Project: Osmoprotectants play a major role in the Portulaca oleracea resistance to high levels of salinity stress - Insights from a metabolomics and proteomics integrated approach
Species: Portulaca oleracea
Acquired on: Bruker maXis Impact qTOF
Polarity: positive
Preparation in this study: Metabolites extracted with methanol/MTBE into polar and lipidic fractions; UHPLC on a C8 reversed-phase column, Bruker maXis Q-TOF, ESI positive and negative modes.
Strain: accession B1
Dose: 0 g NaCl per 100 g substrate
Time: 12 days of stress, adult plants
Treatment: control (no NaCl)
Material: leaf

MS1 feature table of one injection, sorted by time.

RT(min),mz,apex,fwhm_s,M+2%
6.91,722.516,8.6e2,8,-
6.92,654.333,8.3e2,4,-
6.92,371.229,8.0e2,5,-
6.92,397.272,7.8e2,12,-
6.94,1051.727,1.2e3,15,-
6.94,991.054,9.2e2,30,-
6.94,839.101,8.8e2,6,-
6.94,490.861,8.4e2,8,-
6.95,344.228,8.2e2,8,-
6.95,733.539,8.0e2,5,-
6.96,758.223,1.0e3,31,-
6.96,430.912,8.9e2,6,-
6.96,897.646,8.1e2,9,-
6.97,1036.753,1.1e3,8,-
6.97,1031.798,7.8e2,8,-
6.98,722.517,8.3e2,6,-
6.98,983.705,8.0e2,9,-
6.98,836.609,7.7e2,3,-
6.98,777.898,8.8e2,7,-
6.98,739.204,8.7e2,15,-
6.99,324.153,1.1e3,111,-
6.99,925.763,9.2e2,14,-
6.99,971.707,8.7e2,17,-
6.99,345.138,8.5e2,7,-
6.99,952.695,7.6e2,9,-
7.00,315.156,8.4e2,11,-
7.01,1035.749,1.2e3,11,-
7.02,1029.748,9.6e2,21,-
7.02,431.242,8.3e2,10,-
7.02,359.314,7.9e2,3,-
7.03,867.621,1.1e3,10,-
7.03,297.879,1.0e3,2,-
7.03,1058.738,1.2e3,10,-
7.03,758.553,9.4e2,25,-
7.03,926.165,8.9e2,15,-
7.03,894.654,8.6e2,13,-
7.03,752.040,7.7e2,4,-
7.04,720.192,1.0e3,38,-
7.05,832.241,9.4e2,12,-
7.05,954.686,9.0e2,10,-
